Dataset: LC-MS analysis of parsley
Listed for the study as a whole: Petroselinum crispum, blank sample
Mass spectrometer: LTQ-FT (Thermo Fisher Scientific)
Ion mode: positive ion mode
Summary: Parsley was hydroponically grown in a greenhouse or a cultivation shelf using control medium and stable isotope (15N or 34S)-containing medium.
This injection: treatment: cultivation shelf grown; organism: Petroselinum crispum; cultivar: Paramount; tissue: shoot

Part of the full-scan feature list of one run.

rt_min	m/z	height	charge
10.74	778.6418	1.1e5	-
10.74	964.5379	1.1e5	-
10.74	594.7453	1.1e5	-
10.74	526.7578	1.1e5	-
10.74	510.7840	1.0e5	-
10.74	678.7071	1.0e5	-
10.74	862.6043	9.7e4	-
10.74	846.6305	9.4e4	1
10.74	864.6025	7.5e4	-
10.74	930.5922	7.5e4	1
10.74	1046.5013	7.1e4	-
10.74	764.6671	6.9e4	-
10.74	612.7173	6.7e4	-
10.74	442.7961	6.6e4	-
10.74	780.6400	6.5e4	-
10.74	680.7051	6.4e4	-
10.74	1048.4998	6.4e4	-
10.74	946.5647	5.3e4	1
10.74	669.6728	5.2e4	-
10.74	596.7431	5.2e4	-
10.74	798.6131	5.1e4	-
10.74	882.5732	5.1e4	-
10.74	426.8221	5.0e4	-
10.74	1016.5502	5.0e4	-
10.74	714.6508	4.8e4	-
10.74	653.6988	4.8e4	1
10.74	546.7276	4.7e4	-
10.74	358.8345	4.7e4	-
10.74	821.6211	4.6e4	-
10.74	630.6891	4.5e4	-
10.74	1030.5281	4.4e4	-
10.74	1014.5544	4.3e4	-
10.74	1032.5262	4.3e4	-
10.74	829.6088	4.3e4	-
10.74	670.6726	4.1e4	-
10.74	528.7558	4.1e4	-
10.74	922.5569	4.0e4	-
10.74	512.7820	4.0e4	-
10.74	668.6735	3.9e4	-
10.74	662.7331	3.9e4	-
10.74	753.6354	3.9e4	-
10.74	737.6611	3.8e4	1
10.77	292.8454	1.2e5	-
10.77	376.8067	1.2e5	-
10.77	206.8859	1.2e5	-
10.77	614.3211	9.7e4	-
10.77	342.8609	4.2e4	-
10.77	1132.4610	4.1e4	-
10.81	884.5335	1.3e5	-
10.81	552.8905	8.0e4	-
10.81	968.4961	7.2e4	-
10.81	1054.4570	6.3e4	-
10.81	789.8321	5.0e4	-
10.81	1052.4581	4.8e4	-
10.81	1105.7478	4.1e4	-
10.81	1038.4821	3.8e4	-
10.81	888.5282	3.7e4	-
10.83	800.5727	1.4e5	-
10.83	802.5699	1.2e5	-
10.83	886.5318	1.1e5	-
10.83	212.8416	8.2e4	-
10.83	616.6756	7.3e4	-
10.83	970.4939	6.0e4	-
10.83	684.6633	5.8e4	-
10.83	516.7399	5.7e4	-
10.83	784.5983	4.9e4	-
10.83	804.5665	4.3e4	-
10.83	870.5580	4.0e4	-
10.83	675.6292	3.8e4	-
10.85	466.7247	1.3e5	-
10.85	890.4910	9.0e4	1
10.85	974.4518	7.8e4	-
10.85	976.4497	6.3e4	-
10.85	720.6061	5.1e4	-
10.85	432.7786	5.1e4	-
10.85	700.6369	5.0e4	-
10.85	894.4853	4.5e4	-
10.85	774.5811	4.3e4	-
10.85	692.6171	4.2e4	-
10.85	960.4764	4.1e4	-
10.85	942.5055	3.9e4	-
10.85	860.5412	3.8e4	-
10.85	678.6069	3.7e4	1
10.85	394.9240	3.7e4	-
10.85	590.6685	3.6e4	-
10.88	726.5621	5.5e4	-
10.88	448.7525	4.4e4	-
10.88	874.5166	4.3e4	-
10.88	636.6266	4.0e4	1
10.88	810.5237	3.8e4	-
10.88	776.5783	3.8e4	-
10.88	595.6445	3.7e4	-
10.91	382.7632	9.9e4	-
10.91	606.6583	6.6e4	-
10.91	538.6698	6.4e4	-
10.91	516.6884	6.3e4	-
10.91	790.5550	5.6e4	1
10.91	594.6455	5.5e4	-
10.91	708.5910	4.7e4	-
10.91	1382.1409	4.6e4	-
10.91	598.6213	3.8e4	-
10.91	980.4091	3.7e4	-
10.91	681.5858	3.6e4	-
10.93	614.2992	1.0e5	-
10.93	812.4854	9.7e4	-
10.93	552.8715	9.4e4	-
10.93	898.4444	7.4e4	-
10.93	502.6117	5.7e4	-
10.93	522.6965	5.7e4	-
10.93	789.8059	5.6e4	-
10.93	864.4997	4.7e4	-
10.93	982.4077	4.0e4	-
10.93	768.5234	3.8e4	1
10.96	690.5681	9.0e4	-
10.96	298.8018	8.8e4	-
10.96	814.4830	8.8e4	-
10.96	622.6318	8.7e4	1
10.96	472.6810	8.5e4	-
10.96	386.7215	8.3e4	-
10.96	608.6043	8.2e4	-
10.96	728.5236	8.1e4	-
10.96	644.5623	7.7e4	-
10.96	434.7253	7.3e4	-
10.96	730.5210	7.1e4	-
10.96	734.4795	6.5e4	-
10.96	896.4477	6.4e4	-
10.96	348.7654	6.1e4	-
10.96	646.5603	5.5e4	-
10.96	696.5759	5.3e4	-
10.96	902.4053	5.3e4	-
10.96	712.5501	5.1e4	-
10.96	612.6148	5.1e4	-
10.96	904.4007	4.7e4	-
10.96	736.4777	4.6e4	-
10.96	796.5111	4.4e4	1
10.96	608.6559	4.4e4	-
10.96	866.4968	4.2e4	-
10.96	900.4416	4.1e4	-
10.96	886.4284	4.1e4	-
10.96	214.8405	4.1e4	-
10.96	364.7911	4.0e4	-
10.96	692.5654	4.0e4	-
10.96	596.6251	3.9e4	-
10.96	642.5832	3.9e4	-
10.96	214.8394	3.6e4	-
10.98	690.6194	7.6e4	-
10.98	628.5883	6.3e4	-
10.98	597.6237	5.7e4	-
10.98	454.7091	5.3e4	-
10.98	714.5477	4.1e4	-
10.98	600.6025	3.8e4	-
11.01	706.5935	7.0e4	-
11.01	858.5429	4.4e4	-
11.04	684.6633	7.2e4	-
11.04	532.7140	6.6e4	-
11.04	600.7016	6.3e4	-
11.04	702.6348	5.3e4	-
11.04	784.5973	5.3e4	-
11.04	516.7402	4.7e4	-
11.04	636.6450	3.8e4	-
11.07	800.5735	1.2e5	-
11.07	802.5700	1.1e5	-
11.07	886.5326	9.9e4	-
11.07	968.4957	7.3e4	-
11.07	852.5872	5.5e4	-
11.07	786.5966	4.5e4	-
11.07	770.6221	3.9e4	-
11.07	686.6608	3.7e4	-
11.07	870.5576	3.7e4	-
11.10	368.5854	5.0e4	-
11.10	830.7927	4.9e4	-
11.10	662.8697	4.2e4	-
11.10	410.9855	3.9e4	-
11.13	880.6706	5.9e4	-
11.13	336.9488	4.9e4	-
11.13	962.6353	4.7e4	-
11.13	672.7952	3.7e4	-
11.16	930.5923	1.0e5	-
11.16	669.6728	9.6e4	1
11.16	542.8275	9.0e4	-
11.16	794.7124	8.1e4	-
11.16	710.7505	7.8e4	-
11.16	946.5653	7.6e4	-
11.16	627.6914	7.0e4	-
11.16	626.7886	6.5e4	-
11.16	358.8347	6.4e4	-
11.16	420.9103	6.3e4	-
11.16	504.8717	6.1e4	-
11.16	1032.5253	5.6e4	-
11.16	921.4331	5.5e4	-
11.16	528.7556	5.1e4	-
11.16	921.5569	5.0e4	-
11.16	966.5368	4.9e4	-
11.16	703.6656	4.8e4	-
11.16	1030.5261	4.6e4	-
11.16	584.7129	4.6e4	-
11.16	796.7113	4.1e4	-
11.16	998.5790	3.7e4	-
11.16	444.7942	3.7e4	-
11.18	510.7839	1.4e5	-
